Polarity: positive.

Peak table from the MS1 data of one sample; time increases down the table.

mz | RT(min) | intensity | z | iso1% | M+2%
383.328 | 17.44 | 7.0e1 | - | - | -
555.441 | 17.44 | 6.9e1 | - | - | -
471.356 | 17.44 | 6.4e1 | - | - | -
432.345 | 17.44 | 6.3e1 | - | - | -
291.253 | 17.44 | 4.9e1 | - | - | -
796.676 | 17.44 | 4.6e1 | - | - | -
637.622 | 17.45 | 1.4e2 | - | - | -
611.613 | 17.45 | 1.1e2 | - | - | -
705.509 | 17.45 | 7.9e1 | - | - | -
513.509 | 17.45 | 6.9e1 | - | - | -
528.536 | 17.45 | 6.8e1 | - | - | -
414.404 | 17.45 | 3.9e1 | - | - | -
467.427 | 17.45 | 1.3e2 | - | - | -
688.653 | 17.45 | 1.3e2 | - | - | -
733.529 | 17.45 | 1.3e2 | - | - | -
682.607 | 17.45 | 1.3e2 | - | - | -
613.521 | 17.45 | 1.3e2 | - | - | -
623.616 | 17.45 | 1.2e2 | - | - | -
488.401 | 17.45 | 1.1e2 | - | - | -
483.458 | 17.45 | 8.8e1 | - | - | -
677.641 | 17.45 | 8.6e1 | - | - | -
570.578 | 17.45 | 7.4e1 | - | - | -
786.611 | 17.45 | 7.3e1 | - | - | -
833.221 | 17.45 | 6.6e1 | - | - | -
717.530 | 17.45 | 5.2e1 | - | - | -
647.600 | 17.46 | 1.4e2 | - | - | -
422.362 | 17.46 | 1.1e2 | - | - | -
733.541 | 17.46 | 1.1e2 | - | - | -
669.580 | 17.46 | 1.0e2 | - | - | -
391.284 | 17.46 | 9.2e1 | - | - | -
412.382 | 17.46 | 7.6e1 | - | - | -
338.338 | 17.46 | 7.2e1 | - | - | -
652.550 | 17.46 | 7.1e1 | - | - | -
747.558 | 17.46 | 6.4e1 | - | - | -
384.351 | 17.46 | 5.0e1 | - | - | -
649.628 | 17.47 | 1.4e2 | - | - | -
443.331 | 17.47 | 1.1e2 | - | - | -
627.533 | 17.47 | 1.1e2 | - | - | -
740.632 | 17.47 | 9.2e1 | - | - | -
800.630 | 17.47 | 6.2e1 | - | - | -
382.329 | 17.47 | 5.4e1 | - | - | -
485.379 | 17.48 | 1.4e2 | - | - | -
689.515 | 17.48 | 1.0e2 | - | - | -
405.316 | 17.48 | 8.3e1 | - | - | -
380.323 | 17.48 | 8.0e1 | - | - | -
740.655 | 17.48 | 7.2e1 | - | - | -
714.672 | 17.48 | 6.6e1 | - | - | -
644.477 | 17.48 | 6.2e1 | - | - | -
703.676 | 17.48 | 5.7e1 | - | - | -
764.517 | 17.48 | 4.9e1 | - | - | -
920.706 | 17.48 | 4.5e1 | - | - | -
631.568 | 17.49 | 1.4e2 | - | - | -
645.484 | 17.49 | 1.1e2 | - | - | -
456.441 | 17.49 | 8.5e1 | - | - | -
746.537 | 17.49 | 6.5e1 | - | - | -
322.288 | 17.49 | 4.6e1 | - | - | -
801.610 | 17.49 | 4.5e1 | - | - | -
519.454 | 17.50 | 1.6e2 | - | - | -
654.564 | 17.50 | 1.4e2 | - | - | -
645.491 | 17.50 | 1.1e2 | - | - | -
409.352 | 17.50 | 8.7e1 | - | - | -
611.496 | 17.50 | 8.2e1 | - | - | -
773.589 | 17.50 | 7.7e1 | - | - | -
442.431 | 17.50 | 5.6e1 | - | - | -
368.305 | 17.50 | 4.7e1 | - | - | -
746.722 | 17.50 | 4.7e1 | - | - | -
934.706 | 17.50 | 4.6e1 | - | - | -
215.129 | 17.50 | 4.5e1 | - | - | -
483.446 | 17.50 | 1.1e2 | - | - | -
467.422 | 17.50 | 1.1e2 | - | - | -
702.668 | 17.50 | 1.1e2 | - | - | -
659.602 | 17.50 | 1.1e2 | - | - | -
497.477 | 17.50 | 9.8e1 | - | - | -
408.353 | 17.50 | 9.5e1 | - | - | -
625.634 | 17.50 | 8.8e1 | - | - | -
411.354 | 17.50 | 8.6e1 | - | - | -
584.593 | 17.50 | 7.1e1 | - | - | -
791.606 | 17.50 | 5.6e1 | - | - | -
195.125 | 17.50 | 4.3e1 | - | - | -
672.617 | 17.51 | 1.4e2 | - | - | -
462.392 | 17.51 | 1.3e2 | - | - | -
569.461 | 17.51 | 9.5e1 | - | - | -
379.304 | 17.51 | 9.0e1 | - | - | -
683.576 | 17.51 | 8.7e1 | - | - | -
527.527 | 17.51 | 8.7e1 | - | - | -
747.546 | 17.51 | 6.4e1 | - | - | -
428.413 | 17.51 | 5.5e1 | - | - | -
626.550 | 17.52 | 1.4e2 | - | - | -
476.411 | 17.52 | 1.3e2 | - | - | -
746.554 | 17.52 | 1.0e2 | - | - | -
702.520 | 17.52 | 9.9e1 | - | - | -
431.322 | 17.52 | 7.2e1 | - | - | -
768.649 | 17.52 | 6.6e1 | - | - | -
705.494 | 17.52 | 5.8e1 | - | - | -
430.331 | 17.52 | 5.0e1 | - | - | -
349.285 | 17.52 | 4.1e1 | - | - | -
599.502 | 17.53 | 1.2e2 | - | - | -
610.506 | 17.53 | 1.1e2 | - | - | -
651.636 | 17.53 | 1.0e2 | - | - | -
409.346 | 17.53 | 9.3e1 | - | - | -
417.305 | 17.53 | 8.1e1 | - | - | -
680.687 | 17.53 | 7.9e1 | - | - | -
790.590 | 17.53 | 7.2e1 | - | - | -
471.361 | 17.53 | 6.3e1 | - | - | -
457.340 | 17.53 | 5.6e1 | - | - | -
352.305 | 17.53 | 5.2e1 | - | - | -
486.489 | 17.53 | 3.9e1 | - | - | -
543.444 | 17.54 | 1.5e2 | - | - | -
517.433 | 17.54 | 1.5e2 | - | - | -
658.612 | 17.54 | 1.4e2 | - | - | -
512.411 | 17.54 | 1.4e2 | - | - | -
511.488 | 17.54 | 1.4e2 | - | - | -
447.361 | 17.54 | 1.1e2 | - | - | -
273.164 | 17.54 | 9.9e1 | - | - | -
486.390 | 17.54 | 8.7e1 | - | - | -
665.652 | 17.54 | 7.1e1 | - | - | -
432.340 | 17.54 | 6.2e1 | - | - | -
470.374 | 17.54 | 5.2e1 | - | - | -
382.333 | 17.54 | 4.8e1 | - | - | -
291.249 | 17.54 | 4.7e1 | - | - | -
652.658 | 17.55 | 1.3e2 | - | - | -
335.275 | 17.55 | 1.2e2 | - | - | -
514.422 | 17.55 | 1.1e2 | - | - | -
497.469 | 17.55 | 1.1e2 | - | - | -
448.382 | 17.55 | 9.6e1 | - | - | -
541.539 | 17.55 | 9.3e1 | - | - | -
754.648 | 17.55 | 8.4e1 | - | - | -
738.649 | 17.55 | 7.1e1 | - | - | -
398.361 | 17.55 | 6.3e1 | - | - | -
354.285 | 17.55 | 5.8e1 | - | - | -
368.316 | 17.55 | 4.4e1 | - | - | -
918.702 | 17.55 | 4.3e1 | - | - | -
468.442 | 17.56 | 1.5e2 | - | - | -
690.665 | 17.56 | 1.4e2 | - | - | -
545.464 | 17.56 | 1.3e2 | - | - | -
407.327 | 17.56 | 1.0e2 | - | - | -
474.390 | 17.56 | 1.0e2 | - | - | -
726.617 | 17.56 | 1.0e2 | - | - | -
425.366 | 17.56 | 9.2e1 | - | - | -
420.351 | 17.56 | 9.1e1 | - | - | -
426.393 | 17.56 | 8.6e1 | - | - | -
486.399 | 17.56 | 7.9e1 | - | - | -
431.329 | 17.56 | 7.0e1 | - | - | -
834.220 | 17.56 | 6.3e1 | - | - | -
707.485 | 17.56 | 6.3e1 | - | - | -
383.328 | 17.56 | 5.5e1 | - | - | -
414.398 | 17.56 | 4.0e1 | - | - | -
512.511 | 17.56 | 1.4e2 | 1 | 32 | -
462.398 | 17.56 | 1.4e2 | - | - | -
668.596 | 17.56 | 1.3e2 | - | - | -
397.342 | 17.56 | 9.6e1 | - | - | -
750.635 | 17.56 | 8.7e1 | - | - | -
659.614 | 17.56 | 7.8e1 | - | - | -
653.652 | 17.56 | 6.5e1 | - | - | -
731.694 | 17.56 | 4.5e1 | - | - | -
384.352 | 17.56 | 4.1e1 | - | - | -
422.367 | 17.57 | 9.4e1 | - | - | -
677.645 | 17.57 | 8.5e1 | - | - | -
556.571 | 17.57 | 7.6e1 | - | - | -
442.422 | 17.57 | 7.2e1 | - | - | -
705.517 | 17.57 | 6.9e1 | - | - | -
653.544 | 17.57 | 6.7e1 | - | - | -
352.298 | 17.57 | 4.7e1 | - | - | -
623.608 | 17.58 | 1.6e2 | - | - | -
584.487 | 17.58 | 1.3e2 | - | - | -
468.374 | 17.58 | 1.0e2 | - | - | -
554.446 | 17.58 | 7.5e1 | - | - | -
523.846 | 17.58 | 7.4e1 | - | - | -
679.669 | 17.58 | 7.4e1 | - | - | -
456.446 | 17.58 | 7.1e1 | - | - | -
338.338 | 17.58 | 6.1e1 | - | - | -
693.579 | 17.58 | 5.9e1 | - | - | -
664.655 | 17.59 | 1.4e2 | - | - | -
680.675 | 17.59 | 1.1e2 | - | - | -
473.362 | 17.59 | 1.1e2 | - | - | -
470.462 | 17.59 | 8.3e1 | - | - | -
718.699 | 17.59 | 8.3e1 | - | - | -
417.312 | 17.59 | 7.3e1 | - | - | -
102.091 | 17.59 | 7.0e1 | - | - | -
503.413 | 17.60 | 1.4e2 | - | - | -
698.615 | 17.60 | 1.3e2 | - | - | -
651.647 | 17.60 | 9.8e1 | - | - | -
675.639 | 17.60 | 9.7e1 | - | - | -
569.564 | 17.60 | 9.5e1 | - | - | -
659.501 | 17.60 | 8.1e1 | - | - | -
402.293 | 17.60 | 6.7e1 | - | - | -
772.586 | 17.60 | 5.5e1 | - | - | -
331.207 | 17.60 | 3.8e1 | - | - | -
654.587 | 17.61 | 1.4e2 | - | - | -
652.645 | 17.61 | 1.2e2 | - | - | -
273.166 | 17.61 | 1.2e2 | - | - | -
443.324 | 17.61 | 1.1e2 | - | - | -
663.634 | 17.61 | 1.1e2 | - | - | -
702.661 | 17.61 | 1.0e2 | - | - | -
666.666 | 17.61 | 9.3e1 | - | - | -
420.343 | 17.61 | 8.5e1 | - | - | -
359.237 | 17.61 | 6.7e1 | - | - | -
751.509 | 17.61 | 6.1e1 | - | - | -
745.567 | 17.61 | 5.3e1 | - | - | -
229.143 | 17.61 | 5.0e1 | - | - | -
